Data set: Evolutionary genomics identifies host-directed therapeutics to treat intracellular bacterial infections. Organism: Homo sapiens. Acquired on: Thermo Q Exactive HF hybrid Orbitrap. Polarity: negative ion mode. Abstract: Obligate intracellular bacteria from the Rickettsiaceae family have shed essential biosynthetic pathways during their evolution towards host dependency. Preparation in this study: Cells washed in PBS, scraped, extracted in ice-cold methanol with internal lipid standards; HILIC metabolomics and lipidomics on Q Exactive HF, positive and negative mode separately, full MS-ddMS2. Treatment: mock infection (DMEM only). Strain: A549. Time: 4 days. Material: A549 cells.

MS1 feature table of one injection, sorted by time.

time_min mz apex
11.17 226.0902 5.0e5
11.17 351.2519 4.8e5
11.17 440.9982 4.5e5
11.17 929.7847 4.1e5
11.17 262.0210 3.1e5
11.17 893.7394 2.9e5
11.17 239.1287 2.1e5
11.17 359.1535 1.9e5
11.18 331.2675 7.2e5
11.18 244.0646 6.9e5
11.18 375.1791 6.3e5
11.18 323.2205 5.0e5
11.18 478.2269 2.3e5
11.19 344.9793 6.3e5
11.19 445.2606 4.3e5
11.19 455.0141 3.0e5
11.19 430.2995 1.8e5
11.19 366.2262 1.8e5
11.19 421.2994 3.3e5
11.19 311.2060 2.1e5
11.19 440.2842 2.0e5
11.20 242.1761 4.4e5
11.20 338.2398 2.2e5
11.20 523.0013 2.0e5
11.20 284.9906 1.9e5
11.21 587.5085 3.0e5
11.21 615.5401 2.6e5
11.21 349.2361 2.1e5
11.21 266.2127 2.0e5
11.21 946.7737 7.7e5
11.21 625.4514 2.1e5
11.23 379.1567 4.6e5
11.23 945.7704 3.3e5
11.23 340.2114 2.2e5
11.24 973.7920 3.3e5
11.25 301.7890 2.1e5
11.25 894.6859 1.8e5
11.27 508.3763 1.8e5
11.29 892.6832 8.4e5
11.29 972.7895 4.6e5
11.29 832.6605 2.1e5
11.32 998.8053 4.2e5
11.32 974.7937 1.8e5
11.34 999.8077 3.1e5
11.34 971.7857 2.3e5
11.34 419.2396 1.9e5
11.38 1024.8211 3.3e5
11.52 948.7896 4.5e5
11.54 949.7915 2.7e5
11.54 947.7861 2.7e5
11.54 921.7708 1.9e5
11.55 974.8050 4.8e5
11.56 472.2405 4.0e5
11.58 1000.8210 3.7e5
11.63 1076.8520 1.9e5
11.65 1026.8365 3.9e5
11.65 936.7324 2.0e5
11.65 447.2712 1.9e5
11.66 920.7146 4.1e5
11.68 433.2550 1.8e5
11.68 1052.8512 2.9e5
11.72 1003.8120 2.0e5
11.73 675.3913 2.0e5
11.76 508.3500 4.3e5
11.78 921.7150 2.2e5
11.79 919.7125 5.1e5
11.80 933.7280 1.1e6
11.80 1002.8115 4.0e5
11.80 301.7944 1.8e5
11.81 874.7077 2.0e5
11.83 243.9530 4.0e5
11.84 1004.8414 2.3e5
11.85 1002.8312 6.7e5
11.86 976.8209 4.1e5
11.86 975.8178 2.7e5
11.86 332.2703 1.8e5
11.87 351.2518 3.6e5
11.87 1028.8519 5.5e5
11.87 393.1720 4.8e5
11.87 1003.8364 4.1e5
11.88 379.2801 2.6e5
11.90 1104.8820 2.7e5
11.92 367.2441 1.4e6
11.92 407.1875 4.7e5
11.92 1054.8673 4.3e5
11.92 609.5583 2.9e5
11.92 421.2032 2.4e5
11.92 1078.8652 2.0e5
11.93 383.1434 2.2e5
11.94 1081.8847 2.6e5
11.94 366.2262 2.3e5
11.94 325.0167 1.9e5
11.95 1016.8500 2.0e5
11.96 1080.8824 3.9e5
11.96 581.5271 2.7e5
11.96 301.7892 2.6e5
11.96 1092.8595 2.3e5
11.97 493.3591 3.1e5
11.97 1003.8091 5.4e5
11.97 941.7821 3.4e5
11.97 1106.8962 2.3e5
11.97 369.1274 2.3e5
11.99 403.3069 3.2e5
11.99 806.6279 2.9e5
11.99 450.3154 5.5e5
11.99 893.6830 4.0e5
12.00 368.2428 4.3e5
12.00 616.5428 2.1e5
12.01 507.3757 8.1e5
12.01 820.6437 7.3e5
12.01 988.7957 3.6e5
12.01 717.5713 1.8e5
12.02 1030.8682 1.7e6
12.02 1004.8560 1.0e6
12.02 1003.8505 4.6e5
12.02 445.3540 3.6e5
12.02 323.2205 3.4e5
12.02 1058.8869 3.4e5
12.02 301.7946 2.8e5
12.02 850.6362 2.7e5
12.02 978.8356 2.5e5
12.02 705.5530 4.7e5
12.02 285.2708 2.7e5
12.02 977.8326 2.5e5
12.02 942.7869 2.4e5
12.03 1001.8079 1.7e6
12.03 987.7927 4.2e5
12.03 527.4476 4.0e5
12.03 508.3759 2.6e5
12.03 831.6586 2.6e5
12.03 759.6184 2.5e5
12.03 764.5810 2.1e5
12.03 1180.8653 1.8e5
12.04 819.6409 1.3e6
12.04 1056.8802 1.2e6
12.04 777.5937 7.1e5
12.04 369.2409 5.1e5
12.04 821.6435 4.0e5
12.04 849.6337 3.7e5
12.04 394.2880 2.7e5
12.04 396.3928 2.0e5
12.05 623.5741 6.2e5
12.05 368.3616 2.8e5
12.05 977.7640 2.5e5
12.05 277.2172 2.0e5
12.05 822.6140 1.9e5
12.06 619.4626 4.3e5
12.06 651.6059 2.1e5
12.06 298.2468 1.8e5
12.07 1082.8979 5.6e5
12.07 1108.9130 3.4e5
12.07 423.4211 2.5e5
12.07 706.5576 2.2e5
12.07 780.5673 2.0e5
12.07 577.4152 3.2e5
12.07 520.4096 2.8e5
12.07 1120.8848 2.7e5
12.07 763.5779 2.2e5
12.07 1044.8805 2.1e5
12.07 245.8947 2.0e5
12.08 1133.9075 6.7e5
12.08 1018.8678 2.1e5
12.08 978.7664 1.9e5
12.09 891.6807 1.2e6
12.09 243.8992 5.5e5
12.09 1109.9188 1.9e5
12.10 465.3265 5.2e5
12.10 1064.8874 3.8e5
12.10 1223.9159 3.8e5
12.10 1037.8677 1.8e5
12.10 615.5400 3.9e5
12.10 561.3042 2.0e5
12.11 269.2487 6.3e5
12.11 227.2013 6.1e5
12.11 679.5529 4.5e5
12.11 301.7919 3.6e5
12.11 587.5084 3.5e5
12.11 271.2280 2.6e5
12.11 366.2708 1.8e5
12.12 419.3200 1.5e6
12.12 1032.8841 1.5e6
12.12 241.2172 6.8e5
12.12 1031.8814 6.5e5
12.12 1041.9068 2.3e5
12.12 239.2015 2.2e5
12.13 352.2131 1.0e6
12.13 367.3582 9.1e5
12.13 393.2955 7.4e5
12.13 292.1920 6.9e5
12.13 226.0540 5.0e5
12.13 381.3740 4.6e5
12.13 1005.8639 3.9e5
12.13 405.3041 2.8e5
12.13 397.3324 2.1e5
12.13 394.2631 1.1e6
12.13 1084.9134 6.4e5
12.13 1006.8676 4.4e5
12.13 228.0697 4.2e5
12.13 338.1975 3.1e5
12.13 1110.9278 3.1e5
12.13 266.2127 2.1e5
12.14 393.2851 8.5e5
12.14 254.2206 7.4e5
12.14 417.3228 6.0e5
12.14 395.3894 5.4e5
12.14 1224.9165 2.3e5
12.15 1222.9118 4.1e5
12.15 624.5778 2.7e5
12.15 873.7048 2.5e5
12.15 1163.8968 2.3e5
12.15 637.5056 2.1e5
12.15 1192.9293 2.1e5
12.15 968.6710 2.1e5
12.15 1059.8316 6.9e5
12.15 1013.8213 5.1e5
12.15 1091.8540 2.8e5
12.15 652.5252 2.5e5
12.16 223.9843 4.1e5
12.16 443.2836 2.9e5
12.16 405.2680 2.9e5
12.16 235.1212 2.4e5
12.16 395.2657 2.3e5
12.16 613.5245 1.8e5
12.16 337.3117 1.8e5
12.16 257.2394 1.7e5
12.17 516.4064 3.4e5
12.17 269.2124 3.1e5
12.17 1262.0102 3.0e5
12.17 369.3011 2.5e5
12.17 1145.9265 2.2e5
12.17 418.3259 1.8e5
12.18 1092.9185 3.0e5
12.18 1077.8378 2.4e5
12.18 221.1543 6.6e5
12.18 1066.9031 4.4e5
12.18 283.2568 2.8e5
12.18 1206.8852 1.9e5
12.19 1086.9295 7.6e5
12.19 1112.9443 3.3e5
12.19 339.3268 2.9e5
12.19 301.7879 2.8e5
12.19 441.2529 2.8e5
12.19 481.3316 2.6e5
12.19 596.5465 2.4e5
12.19 665.5372 2.0e5
12.20 1060.9144 1.2e6
12.20 310.2026 9.2e5
12.20 654.5408 3.1e5
12.20 1138.9590 2.2e5
12.20 677.5372 2.2e5
12.20 353.3426 2.0e5
12.21 1034.8990 5.4e5
12.21 586.3278 2.3e5
12.21 297.2435 7.0e5
12.21 233.1545 5.7e5
12.21 309.2801 3.6e5
12.21 307.0777 2.5e5
12.21 381.2317 2.5e5
12.22 595.5428 5.5e5
12.22 1205.9506 5.2e5
12.22 1068.9168 3.4e5
12.22 1265.9092 2.3e5
12.22 607.4589 1.9e5
12.23 1018.9035 3.1e5
12.23 239.1287 2.4e5
12.23 533.4224 2.4e5
12.23 1093.8528 2.1e5
12.23 1094.9340 2.3e5
12.23 1146.9275 2.1e5
12.23 225.9263 2.0e5
12.24 1101.8784 1.1e6
12.24 519.4064 7.6e5
12.24 1114.9602 4.4e5
12.24 1140.9772 2.6e5
12.24 425.3639 2.5e5
12.24 1266.9137 2.3e5
12.24 1294.9498 2.1e5
12.24 1191.9260 2.0e5
12.24 1336.9986 1.9e5
12.25 277.1809 5.0e5
12.25 1119.8831 4.9e5
12.25 475.4068 4.0e5
12.25 311.2957 3.5e5
12.25 1088.9452 3.3e5
12.25 1098.8781 3.0e5
12.25 680.5563 2.2e5
12.25 301.7959 2.1e5
12.25 1486.2292 1.8e5
12.26 1055.8683 7.4e5
12.26 267.2331 5.6e5
12.26 1307.9582 2.8e5
12.26 1205.8818 1.9e5
12.26 1058.8767 1.8e5
12.26 1233.9735 2.2e5
12.27 681.5676 2.7e5
12.28 1308.9595 2.7e5
12.28 1358.2156 4.3e5
12.28 1142.9925 3.2e5
12.28 708.5283 2.1e5
12.28 703.5532 2.0e5
12.29 279.2331 1.3e6
12.29 459.3273 5.8e5
12.29 1376.2081 4.6e5
12.29 1249.0017 4.5e5
12.29 1248.0000 3.6e5
12.29 1375.2038 3.3e5
12.29 1348.1877 2.0e5
12.30 1328.0889 4.8e5
12.30 621.4749 4.5e5
12.30 1317.0784 4.0e5
12.30 301.7924 2.3e5
12.30 1251.9673 2.2e5
12.30 1247.9267 2.1e5
12.30 1116.9742 1.8e5
12.31 1371.1385 8.2e5
12.31 1389.1173 4.3e5
12.31 295.2278 2.8e5
12.31 1309.9602 1.8e5
12.31 460.3305 2.4e5
12.33 1256.0488 3.5e5
12.33 435.3420 1.9e5
12.33 1329.0912 5.5e5
12.33 1426.2787 3.2e5
12.33 353.2160 2.8e5
12.33 1440.2935 1.9e5
12.34 1431.1686 5.8e5
12.34 356.1717 4.2e5
12.34 1443.2714 3.8e5
12.35 1319.0486 2.9e5
12.35 1188.9336 2.7e5
12.35 274.1814 1.8e5
12.36 1258.0538 2.4e5
12.36 1229.9792 2.3e5
12.36 822.6150 2.1e5
12.36 1391.0912 2.6e5
12.36 417.2109 2.2e5
12.36 1292.0261 1.9e5
12.37 1370.1350 7.1e5
12.37 1372.1390 6.0e5
12.37 1430.1662 5.3e5
12.37 1316.0754 3.7e5
12.37 1388.1147 3.7e5
12.37 1318.0778 2.7e5
12.38 1187.9333 2.7e5
12.38 1230.9812 2.4e5
12.38 1406.1046 2.0e5
12.39 1330.0917 3.7e5
12.39 301.7937 2.3e5
12.39 1366.0655 1.9e5
12.40 1392.0877 2.7e5
12.41 236.1052 7.3e5
12.41 373.1981 2.7e5
12.41 299.2592 2.0e5
12.41 1432.1690 4.2e5
12.41 323.1867 2.5e5
12.41 355.1872 2.4e5
12.41 1331.0935 2.1e5
12.41 293.1432 2.0e5
12.41 1545.2447 1.9e5
12.42 290.9690 4.5e5
12.42 1408.1136 2.4e5
12.42 1503.2010 2.0e5
12.42 327.1906 1.8e5
12.43 1442.1761 2.3e5
12.44 279.1637 2.9e5
12.44 397.1490 1.9e5
12.44 341.9660 1.8e5
12.44 269.1314 2.7e5
12.44 1553.3059 2.1e5
12.44 465.3046 1.9e5
12.45 1373.1402 2.9e5
12.46 1502.1978 1.9e5
12.46 353.2004 7.6e5
12.46 1433.1400 4.1e5
12.47 434.3386 1.3e6
12.47 291.2000 2.6e5
12.48 310.1770 2.3e5
12.49 397.2266 4.9e5
12.49 1552.3024 1.9e5
12.50 340.2030 9.8e5
12.50 396.1462 9.2e5
12.51 410.1619 8.2e5
12.51 305.2157 1.9e5
12.51 350.1256 3.6e5
12.51 242.1760 3.6e5
12.51 337.2056 3.6e5
12.51 382.1307 3.5e5
12.51 598.5173 2.1e5
12.51 1485.2256 2.1e5
12.52 309.1741 1.1e6
12.53 424.1778 4.5e5
12.53 266.1515 4.1e5
12.53 567.2824 2.4e5
12.53 553.2667 2.1e5
12.53 280.2364 2.9e5
12.54 321.2105 2.2e5
12.54 313.1747 2.0e5
12.55 313.1646 4.4e5
12.55 341.1956 2.1e5
12.56 231.9432 2.3e5
